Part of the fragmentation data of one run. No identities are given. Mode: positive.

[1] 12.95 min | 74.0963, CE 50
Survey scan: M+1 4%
46.0651 101
74.0964 999

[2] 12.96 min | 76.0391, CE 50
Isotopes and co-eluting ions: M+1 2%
47.3773 689
54.3930 704
76.0393 999

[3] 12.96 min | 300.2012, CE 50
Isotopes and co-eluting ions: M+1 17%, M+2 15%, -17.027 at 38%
59.3116 846
78.5093 944
84.5097 870
88.3558 733
89.7537 740
113.4585 846
154.3097 826
157.9785 867
181.8992 850
184.1705 999

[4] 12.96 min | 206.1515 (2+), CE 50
51.3470 310
58.0650 337
84.0805 324
119.2546 295
165.3783 372
206.1514 999

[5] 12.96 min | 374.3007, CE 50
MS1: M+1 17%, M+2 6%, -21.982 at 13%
54.9577 999
102.0488 774
122.1088 997
242.8196 798

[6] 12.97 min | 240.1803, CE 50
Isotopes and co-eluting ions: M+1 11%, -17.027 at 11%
57.9075 756
60.1628 939
60.3075 997
77.9499 999
110.1773 888
213.0676 949

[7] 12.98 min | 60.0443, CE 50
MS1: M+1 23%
42.0337 22
43.0178 353
60.0443 999

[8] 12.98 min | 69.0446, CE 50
48.4369 98
50.7468 104
69.0447 999

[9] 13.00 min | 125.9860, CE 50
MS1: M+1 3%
42.3070 430
43.4044 442
45.3589 419
71.5230 493
77.5413 415
84.9600 424
108.0443 999

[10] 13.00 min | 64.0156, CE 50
41.4637 999
46.2761 873

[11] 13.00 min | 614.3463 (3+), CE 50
299.1296 783
365.3911 841
456.3861 870
465.7106 824
689.9935 782
750.0908 999
902.7751 779

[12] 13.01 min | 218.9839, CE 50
48.9034 840
73.6252 710
74.9880 808
154.9421 999

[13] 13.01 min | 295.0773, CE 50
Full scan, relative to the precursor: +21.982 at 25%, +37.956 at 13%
63.9398 811
94.0423 922
207.8996 654
271.8919 999

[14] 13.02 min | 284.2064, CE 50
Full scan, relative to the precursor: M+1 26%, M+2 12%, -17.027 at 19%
66.3841 885
89.1830 864
92.4622 845
94.3856 958
141.8228 859
153.2609 890
219.7512 999
259.5467 951

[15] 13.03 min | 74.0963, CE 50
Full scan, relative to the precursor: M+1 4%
46.0651 105
74.0964 999

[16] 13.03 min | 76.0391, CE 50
42.2643 585
54.2097 559
68.6414 547
76.0395 999

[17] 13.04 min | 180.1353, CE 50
61.0591 676
70.9346 226
73.0751 999
74.0787 655
93.1186 189
108.0646 216
180.1354 442

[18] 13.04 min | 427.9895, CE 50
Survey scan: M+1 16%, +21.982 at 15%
52.6126 920
58.1757 894
73.7583 852
108.4544 751
136.0613 999
200.8513 806
201.9738 875

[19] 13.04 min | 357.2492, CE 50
103.8951 999
153.9220 980
186.7745 889
271.2836 850

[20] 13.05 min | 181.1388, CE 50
61.0589 384
74.0785 999
76.0941 48
117.1041 30
121.0873 230
135.1143 108
164.1123 62
181.1391 333

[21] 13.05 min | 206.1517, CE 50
50.0346 392
56.9602 377
84.0808 479
109.0161 391
173.9950 388
178.1332 422
206.1525 999

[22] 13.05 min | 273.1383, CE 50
50.9209 490
65.0183 470
79.9146 418
180.0813 999
244.1055 437
273.1356 720

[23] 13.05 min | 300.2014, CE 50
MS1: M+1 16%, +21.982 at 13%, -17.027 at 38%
67.7514 999
109.0792 986

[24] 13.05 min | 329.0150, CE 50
128.0695 679
170.0229 611
170.8125 687
185.8136 583
187.0495 999

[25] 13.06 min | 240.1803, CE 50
58.9291 951
71.2815 999
75.2635 880
130.4303 878
168.6637 862

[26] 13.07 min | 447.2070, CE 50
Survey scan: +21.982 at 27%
175.1201 999
183.0087 821
275.1314 718
406.7276 750

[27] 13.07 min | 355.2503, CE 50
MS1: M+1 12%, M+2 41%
50.9578 699
53.4562 930
55.4515 999
60.6937 754
64.1734 792
146.7608 885
254.6054 884
281.0111 912
299.7218 777

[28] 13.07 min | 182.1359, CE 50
74.0786 999
75.0756 365
75.0844 233
139.1226 358

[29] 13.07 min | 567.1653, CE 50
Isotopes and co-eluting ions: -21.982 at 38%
62.4408 822
68.1337 979
71.7421 821
88.4488 816
91.9804 806
311.2053 999

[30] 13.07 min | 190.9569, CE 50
66.8036 880
71.3121 999
76.8864 868
93.1632 913
138.5030 979

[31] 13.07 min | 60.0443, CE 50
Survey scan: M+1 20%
42.0337 13
43.0178 355
60.0444 999

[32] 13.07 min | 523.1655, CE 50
65.0264 335
69.9760 460
175.1188 999
334.9653 396

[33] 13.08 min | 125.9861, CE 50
84.9599 480
108.0449 999
118.0681 376

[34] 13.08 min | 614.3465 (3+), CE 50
163.8799 822
226.9734 845
280.5573 926
297.2602 999
1488.3706 953
1736.4484 979

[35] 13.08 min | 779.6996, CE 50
137.1626 935
168.8114 947
170.8678 907
254.0646 891
291.2790 999

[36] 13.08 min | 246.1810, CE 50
53.8330 999
56.1483 869
60.3756 902
65.8191 912
68.9194 922
242.6748 919

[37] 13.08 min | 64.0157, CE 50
41.5180 999

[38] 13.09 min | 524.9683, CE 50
60.9520 999
343.2410 999
376.4343 986
423.7448 923

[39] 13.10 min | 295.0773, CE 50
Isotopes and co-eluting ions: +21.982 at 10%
54.6016 956
63.4803 865
92.0450 999
94.7755 932
99.2825 987
197.2450 999
201.3100 889
230.5484 963
264.3150 921

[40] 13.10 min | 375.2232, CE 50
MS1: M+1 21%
71.9519 228
100.0759 999
117.1026 886
131.9136 216
228.1707 285
326.8255 239
375.2248 723

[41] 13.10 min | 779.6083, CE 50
421.0172 999

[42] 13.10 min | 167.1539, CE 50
84.9596 999
167.1552 388

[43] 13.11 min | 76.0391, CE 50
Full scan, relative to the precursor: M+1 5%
42.9882 570
76.0392 999

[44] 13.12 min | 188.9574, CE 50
47.5336 550
54.4871 551
94.5578 584
106.9047 999
121.9735 546
128.3246 540
142.7580 568

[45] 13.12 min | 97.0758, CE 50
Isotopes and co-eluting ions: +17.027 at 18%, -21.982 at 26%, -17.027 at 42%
97.0757 999

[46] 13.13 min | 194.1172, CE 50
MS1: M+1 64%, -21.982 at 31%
58.0651 276
107.0494 213
135.0441 999
194.1178 554

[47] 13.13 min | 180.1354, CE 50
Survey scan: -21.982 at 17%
61.0589 955
73.0752 999
180.1360 672

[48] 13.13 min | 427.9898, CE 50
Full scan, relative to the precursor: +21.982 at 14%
68.7734 931
81.5499 980
154.9273 854
239.1164 999
275.2066 947

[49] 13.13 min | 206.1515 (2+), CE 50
54.5035 252
84.0805 332
117.8444 307
124.2070 281
206.1528 999

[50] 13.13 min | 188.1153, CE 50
49.4939 999
64.1231 954
96.1055 978
127.6014 930

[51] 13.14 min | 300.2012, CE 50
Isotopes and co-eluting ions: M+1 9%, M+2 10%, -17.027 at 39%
64.0647 775
65.7057 999
126.8094 784
147.9684 820

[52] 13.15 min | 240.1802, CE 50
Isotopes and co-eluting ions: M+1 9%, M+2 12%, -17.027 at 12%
53.3475 999
130.9249 905

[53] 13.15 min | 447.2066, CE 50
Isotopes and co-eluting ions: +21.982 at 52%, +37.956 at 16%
67.1244 892
79.4918 808
84.8276 883
93.4593 980
101.0329 924
133.7362 897
223.9595 999

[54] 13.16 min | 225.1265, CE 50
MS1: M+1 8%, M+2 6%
58.0651 999
81.7391 127
87.6511 142
115.4867 130
130.7486 142
132.7345 127
168.0685 653
225.1281 619

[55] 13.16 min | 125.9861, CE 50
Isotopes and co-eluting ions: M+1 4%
70.0662 342
108.0445 999

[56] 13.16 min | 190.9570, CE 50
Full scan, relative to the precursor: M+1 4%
46.1712 363
63.0647 308
63.5829 362
90.2088 348
108.9040 999
175.7077 337

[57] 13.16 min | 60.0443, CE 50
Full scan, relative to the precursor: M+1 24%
42.0337 25
43.0178 362
60.0443 999

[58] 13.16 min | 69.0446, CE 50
51.5235 95
69.0447 999

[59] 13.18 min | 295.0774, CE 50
77.7093 613
84.7510 515
117.2394 620
142.7095 752
219.1664 592
253.8784 826
271.8901 999

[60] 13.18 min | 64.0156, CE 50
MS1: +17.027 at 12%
41.0282 757
45.9691 999

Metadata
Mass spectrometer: Thermo Orbitrap Exploris 240
Run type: pooled QC
Sample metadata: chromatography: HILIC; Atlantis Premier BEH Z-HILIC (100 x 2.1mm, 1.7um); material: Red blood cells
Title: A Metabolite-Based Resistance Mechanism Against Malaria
